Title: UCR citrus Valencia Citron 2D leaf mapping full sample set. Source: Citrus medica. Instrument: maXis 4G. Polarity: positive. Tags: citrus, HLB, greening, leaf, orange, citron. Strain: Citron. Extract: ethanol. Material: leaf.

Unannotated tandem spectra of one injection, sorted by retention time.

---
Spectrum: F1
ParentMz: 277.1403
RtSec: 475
mz: [93.0662, 99.9871, 105.0711, 131.0032, 149.0086, 156.0340, 159.1178, 166.9019, 172.0276, 184.0917, 191.0240, 194.9820, 195.9896, 196.1130, 203.0207, 204.9546, 224.0488, 224.9552, 230.8933, 231.0926, 237.0653, 277.1406]
i: [0.06, 0.09, 0.04, 0.14, 0.16, 0.26, 0.07, 0.06, 0.05, 0.05, 0.09, 0.10, 0.06, 0.09, 0.09, 0.05, 0.07, 0.07, 0.07, 0.05, 0.05, 1.00]

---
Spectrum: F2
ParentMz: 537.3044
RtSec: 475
mz: [80.9467, 188.9101, 236.9530, 251.9415, 261.2198, 301.0086, 337.2571, 354.8350, 374.9305, 388.8351, 390.9337, 406.8106, 412.4830, 424.7839, 425.9669, 431.7229, 453.0008, 454.5476, 537.3086]
i: [0.04, 0.07, 0.06, 0.07, 0.06, 0.10, 0.07, 0.05, 0.07, 0.08, 0.10, 0.07, 0.08, 0.07, 0.08, 0.07, 0.08, 0.10, 1.00]

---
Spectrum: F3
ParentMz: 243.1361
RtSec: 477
mz: [82.0228, 125.0307, 130.0243, 135.0807, 159.9335, 173.9893, 177.9574, 180.0298, 180.9978, 187.1144, 189.0113, 199.1094, 200.9640, 203.0663, 204.0018, 208.9322, 219.0092, 223.1005, 224.0499, 243.1361]
i: [0.08, 0.10, 0.10, 0.11, 0.09, 0.09, 0.10, 0.09, 0.09, 0.09, 0.12, 0.10, 0.10, 0.10, 0.13, 0.11, 0.09, 0.06, 0.08, 1.00]

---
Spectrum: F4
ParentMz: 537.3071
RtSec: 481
mz: [124.1255, 132.9193, 142.0018, 196.1083, 232.9467, 277.1261, 279.2406, 302.1346, 305.9956, 311.0713, 343.1218, 362.9373, 414.2523, 488.0364, 505.5516, 514.5255, 528.0097, 532.6837, 534.7922, 537.3020]
i: [0.04, 0.03, 0.03, 0.04, 0.03, 0.05, 0.04, 0.05, 0.02, 0.02, 0.05, 0.03, 0.03, 0.03, 0.04, 0.05, 0.04, 0.02, 0.12, 1.00]

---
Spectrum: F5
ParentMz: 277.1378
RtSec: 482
mz: [79.0516, 109.0633, 119.0209, 125.0582, 135.0958, 140.9990, 149.0155, 156.0395, 195.0207, 209.0056, 217.0398, 218.1832, 219.0224, 223.1260, 224.0860, 238.0576, 249.9504, 261.0559, 265.9449, 269.1531, 275.0764, 277.1386]
i: [0.03, 0.03, 0.04, 0.03, 0.04, 0.03, 0.06, 0.11, 0.03, 0.03, 0.03, 0.03, 0.04, 0.04, 0.04, 0.03, 0.03, 0.03, 0.03, 0.03, 0.05, 1.00]

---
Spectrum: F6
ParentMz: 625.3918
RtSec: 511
mz: [122.0665, 123.1296, 156.0766, 171.0574, 179.0144, 199.0907, 206.9701, 279.2365, 326.8702, 329.3869, 385.1229, 391.1856, 467.8188, 469.7830, 581.0172, 598.1105, 610.2619, 622.0281, 622.4189, 623.0325, 625.3845]
i: [0.10, 0.12, 0.06, 0.12, 0.07, 0.08, 0.08, 0.07, 0.08, 0.11, 0.07, 0.12, 0.04, 0.07, 0.08, 0.04, 0.05, 0.05, 0.06, 0.10, 1.00]

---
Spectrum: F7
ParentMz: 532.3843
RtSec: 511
mz: [133.0878, 148.0835, 171.0695, 210.1077, 231.1720, 233.1995, 244.1321, 247.2098, 247.9277, 270.9498, 277.2259, 278.2393, 279.2227, 297.0217, 297.9217, 403.2267, 406.2708, 412.9758, 484.2018, 515.3591, 516.3593, 532.3801]
i: [0.16, 0.17, 0.23, 0.23, 0.17, 0.17, 0.14, 0.18, 0.16, 0.15, 0.28, 0.28, 0.23, 0.15, 0.15, 0.24, 0.15, 0.15, 0.18, 0.91, 0.33, 1.00]

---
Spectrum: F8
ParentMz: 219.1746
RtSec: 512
mz: [105.0677, 121.0658, 131.0272, 135.9796, 146.0493, 147.0450, 149.0231, 155.9363, 160.9934, 161.0886, 164.0969, 178.9511, 181.9850, 186.0092, 189.0522, 192.1129, 195.9704, 200.0454, 203.1484, 212.9633, 213.0000, 219.1758]
i: [0.07, 0.10, 0.07, 0.07, 0.06, 0.09, 0.06, 0.09, 0.09, 0.09, 0.08, 0.06, 0.10, 0.05, 0.08, 0.06, 0.08, 0.09, 0.12, 0.09, 0.06, 1.00]

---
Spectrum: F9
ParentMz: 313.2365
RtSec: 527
mz: [97.9930, 149.0596, 153.0890, 154.0926, 171.0980, 183.1351, 211.1346, 213.1953, 220.9127, 239.1575, 241.0354, 248.0911, 254.9935, 267.7526, 278.8882, 286.1294, 301.1421, 304.0248, 304.1155, 307.7044, 311.0519, 313.2363]
i: [0.03, 0.04, 1.00, 0.10, 0.05, 0.08, 0.18, 0.04, 0.05, 0.05, 0.03, 0.04, 0.05, 0.03, 0.05, 0.04, 0.06, 0.04, 0.05, 0.03, 0.05, 0.29]

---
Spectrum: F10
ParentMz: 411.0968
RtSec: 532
mz: [100.0869, 168.0545, 200.9900, 224.0607, 227.9177, 270.0140, 272.9568, 279.8477, 297.0927, 310.8722, 330.6667, 356.1081, 361.9908, 379.1724, 387.3779, 395.0558, 397.2319, 401.1827, 405.8705, 407.9762, 408.8383, 411.0949]
i: [0.02, 0.02, 0.02, 0.02, 0.02, 0.02, 0.01, 0.02, 0.02, 0.02, 0.02, 0.02, 0.02, 0.02, 0.03, 0.03, 0.03, 0.02, 0.02, 0.02, 0.02, 1.00]

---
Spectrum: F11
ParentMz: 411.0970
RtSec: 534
mz: [206.0189, 208.9471, 209.0337, 212.1447, 233.1602, 239.0643, 263.9777, 309.9250, 329.0406, 331.1259, 337.2694, 353.1774, 367.0818, 373.9247, 378.9450, 382.1939, 383.0190, 390.1927, 392.9327, 408.7698, 409.1959, 411.0947]
i: [0.04, 0.04, 0.04, 0.04, 0.03, 0.03, 0.03, 0.03, 0.04, 0.04, 0.03, 0.04, 0.03, 0.03, 0.03, 0.04, 0.04, 0.03, 0.04, 0.03, 0.03, 1.00]

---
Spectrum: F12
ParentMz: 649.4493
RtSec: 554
mz: [148.0253, 174.1378, 221.0045, 224.0652, 259.9761, 319.9442, 331.3369, 340.8475, 356.9900, 367.2331, 555.9052, 574.1790, 581.7083, 616.9209, 629.4887, 630.4670, 631.3970, 642.7817, 646.1829, 646.5073, 647.4964, 649.4490]
i: [0.03, 0.03, 0.04, 0.05, 0.03, 0.03, 0.04, 0.03, 0.03, 0.04, 0.03, 0.02, 0.02, 0.03, 0.03, 0.02, 0.03, 0.02, 0.03, 0.02, 0.02, 1.00]

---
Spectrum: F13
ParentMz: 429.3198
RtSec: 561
mz: [176.9513, 205.1835, 219.1799, 289.8689, 362.9296, 368.8725, 385.2946, 386.8491, 387.3134, 390.1618, 429.3155]
i: [0.09, 0.09, 0.08, 0.07, 0.11, 0.07, 0.05, 0.07, 0.11, 0.10, 1.00]

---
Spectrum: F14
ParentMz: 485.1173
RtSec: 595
mz: [225.0547, 225.9034, 227.0546, 236.7546, 326.8746, 345.2775, 354.9076, 359.9118, 371.1147, 375.1762, 394.9968, 410.9818, 415.0841, 420.8860, 431.2366, 432.2346, 440.8814, 444.0846, 446.9071, 451.2734, 476.1826, 485.1151]
i: [0.02, 0.03, 0.02, 0.02, 0.02, 0.02, 0.02, 0.02, 0.02, 0.02, 0.02, 0.02, 0.02, 0.02, 0.04, 0.02, 0.03, 0.02, 0.02, 0.02, 0.03, 1.00]

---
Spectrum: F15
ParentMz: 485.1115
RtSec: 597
mz: [95.0887, 155.0224, 167.0114, 227.0354, 230.1171, 263.0430, 297.0873, 301.0386, 400.9718, 401.3094, 401.8939, 403.7826, 427.8587, 432.2433, 442.9224, 461.9868, 465.2245, 476.3766, 479.5669, 483.3769, 485.1161]
i: [0.02, 0.01, 0.01, 0.01, 0.01, 0.01, 0.01, 0.01, 0.01, 0.01, 0.01, 0.02, 0.01, 0.01, 0.01, 0.02, 0.01, 0.02, 0.01, 0.01, 1.00]

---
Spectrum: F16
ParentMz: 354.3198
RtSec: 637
mz: [77.0043, 89.0409, 97.1038, 99.0639, 113.0210, 127.1380, 131.0879, 148.0495, 221.2331, 308.9314, 313.2938, 314.2880, 331.3047, 332.3079, 338.9078, 351.7891, 354.3210]
i: [0.14, 0.08, 0.13, 0.05, 0.10, 0.06, 0.15, 0.08, 0.10, 0.13, 0.37, 0.15, 0.40, 0.30, 0.12, 0.08, 1.00]

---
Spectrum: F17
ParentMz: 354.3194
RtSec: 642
mz: [89.0418, 123.0283, 135.0879, 146.1035, 154.9638, 179.1396, 181.1476, 216.0011, 229.0715, 280.2489, 295.2939, 313.0555, 313.3008, 331.2657, 331.3040, 332.3061, 342.9664, 345.1647, 349.3138, 352.1870, 352.2191, 354.3189]
i: [0.08, 0.10, 0.10, 0.06, 0.07, 0.05, 0.08, 0.09, 0.07, 0.07, 0.05, 0.07, 0.06, 0.06, 0.80, 0.42, 0.07, 0.09, 0.05, 0.07, 0.05, 1.00]

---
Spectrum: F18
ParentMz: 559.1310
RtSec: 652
mz: [80.9485, 225.0468, 287.0127, 290.0144, 299.8784, 302.0656, 322.9277, 355.0570, 357.0479, 373.1035, 386.9072, 417.0341, 480.9189, 518.9888, 549.3859, 553.3573, 557.3737, 559.1347]
i: [0.03, 0.03, 0.02, 0.01, 0.02, 0.02, 0.02, 0.02, 0.04, 0.03, 0.02, 0.03, 0.03, 0.02, 0.03, 0.01, 0.02, 1.00]

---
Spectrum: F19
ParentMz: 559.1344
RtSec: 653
mz: [80.9476, 99.0843, 140.0613, 194.0155, 217.0872, 223.0724, 224.0725, 225.0445, 231.0123, 290.9507, 318.9888, 357.0665, 358.0385, 358.0701, 373.0750, 373.1092, 374.1093, 382.9091, 391.0672, 396.2483, 429.8017, 559.1337]
i: [0.02, 0.01, 0.01, 0.01, 0.01, 0.01, 0.01, 0.02, 0.01, 0.01, 0.01, 0.02, 0.01, 0.01, 0.01, 0.03, 0.02, 0.01, 0.01, 0.01, 0.01, 1.00]

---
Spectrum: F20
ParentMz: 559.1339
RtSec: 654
mz: [140.0624, 200.9995, 224.0629, 263.0618, 299.0866, 328.8199, 357.0867, 373.1014, 458.0924, 476.8517, 499.2552, 505.8106, 529.8084, 532.8282, 559.1368]
i: [0.04, 0.05, 0.02, 0.03, 0.07, 0.02, 0.04, 0.05, 0.03, 0.04, 0.03, 0.04, 0.04, 0.02, 1.00]

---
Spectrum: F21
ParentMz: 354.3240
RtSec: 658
mz: [77.0038, 85.0995, 95.0840, 107.0534, 113.0773, 115.0505, 128.0847, 147.0469, 147.0816, 156.9931, 164.9048, 207.2100, 228.9791, 286.9195, 309.2443, 313.2961, 329.2904, 331.3027, 332.3069, 349.3461, 350.3246, 354.3191]
i: [0.16, 0.11, 0.08, 0.07, 0.13, 0.08, 0.08, 0.09, 0.12, 0.07, 0.08, 0.09, 0.09, 0.06, 0.12, 0.14, 0.09, 1.00, 0.24, 0.10, 0.07, 0.67]

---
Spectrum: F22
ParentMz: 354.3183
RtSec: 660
mz: [77.0002, 93.0372, 95.0162, 97.0436, 99.0632, 113.0764, 131.0888, 223.1030, 263.9153, 293.9696, 309.9214, 313.2813, 320.0607, 331.3062, 332.3030, 334.3055, 334.9977, 336.7219, 344.9825, 346.9758, 349.3136, 350.7763]
i: [0.14, 0.25, 0.18, 0.19, 0.27, 0.17, 0.16, 0.14, 0.14, 0.16, 0.24, 0.14, 0.17, 1.00, 1.00, 0.14, 0.30, 0.17, 0.14, 0.15, 0.37, 0.32]

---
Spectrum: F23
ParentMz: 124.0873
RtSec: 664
mz: [83.0606, 124.0861]
i: [0.08, 1.00]

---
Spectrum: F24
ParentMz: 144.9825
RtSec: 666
mz: [85.0382, 121.9651, 122.9665, 123.9685, 131.9614, 144.9811]
i: [0.12, 1.00, 0.05, 0.09, 0.23, 0.76]

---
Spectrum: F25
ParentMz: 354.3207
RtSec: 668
mz: [75.0308, 106.9194, 115.0716, 127.0961, 216.0128, 243.2211, 260.9600, 282.2390, 300.1546, 313.2876, 314.3009, 321.0347, 331.3045, 332.2932, 332.3086, 349.2961, 350.3084, 351.9992, 354.3185]
i: [0.09, 0.05, 0.07, 0.13, 0.07, 0.07, 0.04, 0.04, 0.05, 0.16, 0.08, 0.06, 1.00, 0.13, 0.15, 0.08, 0.05, 0.05, 0.50]

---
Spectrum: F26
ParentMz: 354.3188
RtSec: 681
mz: [97.0454, 99.0631, 106.0325, 115.0564, 129.0739, 133.0642, 139.9874, 147.0838, 197.2272, 205.1662, 285.2649, 293.9843, 296.2819, 313.2944, 314.2939, 322.8346, 325.2431, 331.2710, 331.3029, 332.3029, 333.3078, 354.3214]
i: [0.06, 0.08, 0.06, 0.10, 0.07, 0.06, 0.06, 0.07, 0.07, 0.08, 0.06, 0.07, 0.07, 0.14, 0.07, 0.06, 0.06, 0.08, 0.50, 0.13, 0.12, 1.00]

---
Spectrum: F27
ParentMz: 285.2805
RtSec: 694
mz: [83.0766, 95.0835, 107.0883, 113.0980, 132.9519, 152.9685, 153.1229, 177.1463, 187.1796, 206.1084, 210.8842, 215.2151, 230.8791, 235.8973, 243.8781, 251.1297, 255.0551, 261.8942, 279.8655, 283.2634, 285.2808]
i: [0.09, 0.05, 0.07, 0.06, 0.04, 0.03, 0.07, 0.07, 0.10, 0.04, 0.08, 0.08, 0.05, 0.05, 0.04, 0.04, 0.06, 0.10, 0.04, 0.04, 1.00]

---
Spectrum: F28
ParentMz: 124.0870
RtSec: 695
mz: [123.0863, 123.8562, 123.9640, 124.0399, 124.0873]
i: [0.03, 0.02, 0.11, 0.14, 1.00]

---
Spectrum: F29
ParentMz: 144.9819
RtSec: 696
mz: [103.9557, 121.9666, 122.9686, 123.9581, 131.9691, 133.9740, 144.9804]
i: [0.06, 1.00, 0.07, 0.06, 0.14, 0.07, 0.80]

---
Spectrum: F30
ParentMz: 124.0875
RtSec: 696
mz: [115.9631, 124.0882]
i: [0.03, 1.00]

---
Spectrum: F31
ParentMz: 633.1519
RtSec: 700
mz: [203.0014, 211.0263, 223.0627, 249.1921, 267.9995, 283.0490, 285.0344, 299.0702, 300.0964, 356.0744, 357.0725, 372.0710, 372.1046, 373.1020, 374.1022, 445.1272, 447.1209, 580.1389, 585.5348, 611.3390, 631.4542, 633.1512]
i: [0.01, 0.01, 0.01, 0.01, 0.01, 0.01, 0.01, 0.03, 0.01, 0.02, 0.01, 0.01, 0.04, 0.05, 0.01, 0.01, 0.02, 0.01, 0.01, 0.01, 0.01, 1.00]

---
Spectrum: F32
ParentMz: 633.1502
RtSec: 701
mz: [165.9416, 167.0569, 168.0542, 185.8983, 223.0656, 226.0429, 268.9927, 287.0092, 299.0722, 300.0604, 305.0995, 357.0694, 359.0195, 371.1000, 372.1014, 373.0995, 374.0932, 430.0822, 446.1176, 447.1172, 448.1223, 633.1504]
i: [0.01, 0.01, 0.01, 0.01, 0.03, 0.02, 0.01, 0.01, 0.03, 0.03, 0.01, 0.03, 0.01, 0.07, 0.03, 0.07, 0.01, 0.01, 0.01, 0.01, 0.01, 1.00]

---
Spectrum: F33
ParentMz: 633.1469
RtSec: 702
mz: [125.0323, 167.0578, 216.0029, 225.0615, 285.0133, 299.0628, 305.2152, 314.8043, 371.1036, 372.1006, 373.0990, 384.9168, 401.8319, 447.1057, 490.8090, 525.4075, 581.8383, 589.3969, 601.4888, 614.8041, 629.4898, 631.3784]
i: [0.31, 0.41, 0.29, 0.42, 0.32, 0.41, 0.38, 0.29, 1.00, 0.38, 0.47, 0.27, 0.36, 0.50, 0.27, 0.36, 0.35, 0.33, 0.33, 0.28, 0.33, 0.28]

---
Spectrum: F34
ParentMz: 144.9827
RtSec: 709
mz: [121.9649, 122.9672, 123.9634, 131.9630, 133.9547, 144.9829]
i: [1.00, 0.09, 0.10, 0.16, 0.04, 0.55]

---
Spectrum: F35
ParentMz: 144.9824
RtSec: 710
mz: [85.0353, 121.9655, 122.9669, 123.9705, 131.9602, 144.9828]
i: [0.06, 1.00, 0.04, 0.08, 0.12, 0.82]

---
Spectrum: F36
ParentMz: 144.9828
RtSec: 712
mz: [104.0487, 117.9790, 121.9671, 123.9651, 131.9620, 133.9604, 134.0741, 144.9830]
i: [0.03, 0.02, 1.00, 0.15, 0.25, 0.02, 0.04, 0.82]

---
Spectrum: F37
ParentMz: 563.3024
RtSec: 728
mz: [239.1436, 307.8314, 405.2116, 418.2142, 419.2220, 420.2275, 433.2097, 433.2437, 434.2104, 434.2477, 435.2557, 447.2231, 448.2661, 461.2340, 462.2452, 507.2740, 524.9940, 535.2435, 535.2949, 536.2871, 560.5310, 563.3026]
i: [0.03, 0.03, 0.05, 0.04, 0.06, 0.03, 0.03, 0.05, 0.06, 0.07, 0.09, 0.09, 0.05, 0.08, 0.04, 0.06, 0.03, 0.04, 0.07, 0.06, 0.03, 1.00]

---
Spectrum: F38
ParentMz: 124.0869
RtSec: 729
mz: [123.0922, 123.9650, 124.0367, 124.0870, 124.1539]
i: [0.11, 0.17, 0.13, 1.00, 0.02]

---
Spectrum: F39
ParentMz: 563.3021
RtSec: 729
mz: [107.9655, 168.0361, 184.8819, 218.9562, 219.0841, 226.1623, 311.3008, 377.9131, 417.1718, 419.2210, 430.1819, 433.2096, 434.2450, 435.2553, 447.2169, 448.2792, 461.2154, 492.2594, 517.2571, 534.2736, 535.2935, 563.3014]
i: [0.07, 0.07, 0.06, 0.07, 0.05, 0.14, 0.05, 0.05, 0.06, 0.22, 0.07, 0.13, 0.06, 0.06, 0.18, 0.09, 0.06, 0.06, 0.07, 0.13, 0.09, 1.00]

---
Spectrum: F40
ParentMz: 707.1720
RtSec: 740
mz: [167.0512, 223.0592, 298.0854, 338.2423, 339.1469, 352.2406, 355.0699, 356.0724, 357.0737, 360.0337, 371.1161, 371.1357, 371.2344, 373.1047, 374.1012, 429.0923, 432.0741, 446.1200, 548.9897, 658.9362, 695.2500, 707.1698]
i: [0.03, 0.02, 0.02, 0.02, 0.02, 0.02, 0.02, 0.02, 0.02, 0.01, 0.02, 0.02, 0.02, 0.03, 0.01, 0.02, 0.02, 0.02, 0.02, 0.01, 0.02, 1.00]

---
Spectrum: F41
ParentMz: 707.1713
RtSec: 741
mz: [224.0626, 225.0584, 286.0279, 297.0822, 299.0569, 301.0538, 355.0697, 357.0680, 359.0203, 367.7899, 371.0952, 372.0906, 372.1223, 373.0915, 429.0766, 430.0832, 432.0915, 432.3189, 447.1051, 503.8965, 703.2126, 707.1716]
i: [0.01, 0.01, 0.01, 0.02, 0.02, 0.02, 0.01, 0.01, 0.01, 0.01, 0.01, 0.01, 0.01, 0.01, 0.01, 0.01, 0.01, 0.01, 0.01, 0.01, 0.01, 1.00]

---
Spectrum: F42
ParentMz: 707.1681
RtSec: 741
mz: [151.0439, 162.9108, 238.0070, 281.0548, 297.7068, 298.0967, 301.0512, 326.9841, 355.0708, 356.0778, 357.0581, 359.0564, 371.1009, 372.1144, 373.1000, 398.9805, 431.0910, 447.1117, 477.8230, 538.7861, 642.0775, 707.1696]
i: [0.01, 0.01, 0.01, 0.03, 0.01, 0.01, 0.01, 0.01, 0.01, 0.02, 0.01, 0.01, 0.02, 0.02, 0.01, 0.02, 0.01, 0.01, 0.01, 0.01, 0.01, 1.00]

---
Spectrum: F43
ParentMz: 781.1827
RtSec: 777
mz: [173.9932, 178.0628, 195.9720, 226.0435, 324.9818, 357.0638, 371.1124, 435.0806, 445.1239, 499.7645, 504.1272, 548.6492, 576.9161, 603.5492, 611.9156, 705.4426, 713.9324, 726.0251, 769.6309, 771.1027, 779.5104, 781.1878]
i: [0.06, 0.03, 0.05, 0.05, 0.04, 0.04, 0.04, 0.04, 0.04, 0.03, 0.03, 0.06, 0.04, 0.04, 0.04, 0.04, 0.04, 0.04, 0.04, 0.05, 0.10, 1.00]

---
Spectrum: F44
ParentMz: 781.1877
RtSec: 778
mz: [91.0576, 149.0426, 174.9843, 215.9994, 260.9612, 285.0186, 299.0713, 319.0508, 355.0739, 372.1099, 373.1072, 374.1004, 383.1540, 435.7633, 445.1266, 447.1115, 448.7993, 503.9606, 637.7025, 770.7070, 779.4681, 781.1879]
i: [0.01, 0.02, 0.02, 0.01, 0.01, 0.02, 0.01, 0.01, 0.02, 0.04, 0.02, 0.01, 0.01, 0.02, 0.03, 0.01, 0.01, 0.01, 0.01, 0.01, 0.02, 1.00]

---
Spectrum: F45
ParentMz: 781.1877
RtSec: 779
mz: [168.0330, 176.0784, 223.0661, 231.9680, 285.0123, 285.2606, 299.0612, 300.0602, 355.0702, 359.0322, 371.0949, 372.1171, 374.0911, 544.8900, 567.6782, 657.4896, 665.0932, 665.9597, 696.9177, 767.2728, 769.5046, 781.1906]
i: [0.02, 0.02, 0.02, 0.02, 0.02, 0.02, 0.02, 0.02, 0.02, 0.03, 0.04, 0.03, 0.04, 0.03, 0.02, 0.02, 0.03, 0.03, 0.02, 0.02, 0.02, 1.00]

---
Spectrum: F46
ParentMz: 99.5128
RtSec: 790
mz: [88.0047, 97.0108, 98.0109]
i: [1.00, 0.37, 0.32]

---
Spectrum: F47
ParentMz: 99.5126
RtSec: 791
mz: [83.9972, 97.0146, 97.5092, 97.6755, 99.5124]
i: [0.10, 0.32, 0.23, 0.20, 1.00]

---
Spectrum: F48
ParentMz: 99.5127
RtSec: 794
mz: [78.9993, 79.9946, 83.9991, 87.0037, 88.0051, 88.9984, 97.0098, 98.0067]
i: [0.10, 0.10, 0.09, 0.09, 0.88, 0.07, 1.00, 0.39]

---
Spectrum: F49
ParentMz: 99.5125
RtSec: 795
mz: [74.9347, 78.9983, 79.9958, 88.0040, 89.0022, 92.9488, 94.9440, 97.0102, 98.0091]
i: [0.06, 0.17, 0.14, 0.51, 0.16, 0.07, 0.05, 1.00, 0.22]

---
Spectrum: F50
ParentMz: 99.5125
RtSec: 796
mz: [79.0088, 88.0048, 89.0030, 89.9517, 97.0111, 98.0065]
i: [0.07, 1.00, 0.15, 0.04, 0.83, 0.31]

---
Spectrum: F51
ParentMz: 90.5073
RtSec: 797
mz: [78.9991, 84.9977, 85.0209, 87.0043, 88.0041, 88.9998]
i: [0.09, 0.08, 0.06, 0.25, 1.00, 0.40]

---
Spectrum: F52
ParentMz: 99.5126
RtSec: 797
mz: [79.9855, 88.0050, 91.0015, 96.0102, 96.9834, 97.0104, 97.9696]
i: [0.07, 0.52, 0.09, 0.13, 0.10, 1.00, 0.07]

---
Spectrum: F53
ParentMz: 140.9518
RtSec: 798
mz: [96.9716, 97.9949, 98.9724, 100.8948, 101.9515, 102.9440, 113.9659, 114.9835, 115.9519, 115.9668, 117.9432, 119.0293, 129.9782, 140.9520]
i: [0.11, 0.06, 0.07, 0.05, 0.06, 0.08, 0.05, 0.10, 0.04, 0.10, 0.06, 0.06, 0.05, 1.00]

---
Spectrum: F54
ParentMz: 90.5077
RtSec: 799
mz: [77.9986, 78.9979, 79.0187, 87.0041, 88.0053, 89.0029]
i: [0.18, 0.17, 0.16, 0.81, 1.00, 0.21]

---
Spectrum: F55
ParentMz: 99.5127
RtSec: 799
mz: [78.9996, 83.9994, 87.0041, 88.0050, 88.9985, 89.9997, 90.9481, 92.0559, 96.0121, 96.1189, 97.0106, 98.0103]
i: [0.11, 0.07, 0.32, 0.44, 0.12, 0.13, 0.09, 0.09, 0.19, 0.04, 1.00, 0.17]

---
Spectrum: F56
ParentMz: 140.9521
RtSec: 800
mz: [85.9453, 97.9708, 98.9761, 100.9441, 102.0271, 102.9488, 111.9487, 111.9681, 115.9628, 117.9419, 118.0201, 118.9408, 126.0430, 130.9701, 131.9632, 138.9471, 140.9520]
i: [0.09, 0.04, 0.14, 0.05, 0.05, 0.03, 0.10, 0.06, 0.06, 0.05, 0.09, 0.04, 0.10, 0.08, 0.04, 0.04, 1.00]

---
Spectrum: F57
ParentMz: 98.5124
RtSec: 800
mz: [77.9997, 82.9956, 86.0403, 87.0046, 88.0039, 93.0271, 96.0097]
i: [0.10, 0.13, 0.15, 0.28, 0.22, 0.18, 1.00]

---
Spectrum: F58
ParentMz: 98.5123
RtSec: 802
mz: [76.9981, 78.0000, 82.9974, 87.0045, 95.0112, 96.0086]
i: [0.16, 0.17, 0.13, 0.92, 0.14, 1.00]

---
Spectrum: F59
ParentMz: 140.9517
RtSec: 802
mz: [82.0119, 96.9675, 98.9751, 113.9639, 126.9350, 126.9743, 128.9385, 128.9670, 129.0098, 130.0226, 134.9967, 140.9520]
i: [0.05, 0.03, 0.05, 0.06, 0.05, 0.11, 0.05, 0.05, 0.05, 0.07, 0.07, 1.00]

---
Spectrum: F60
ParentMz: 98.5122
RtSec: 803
mz: [87.0033, 95.0154, 96.0091, 97.0085]
i: [1.00, 0.14, 0.73, 0.35]
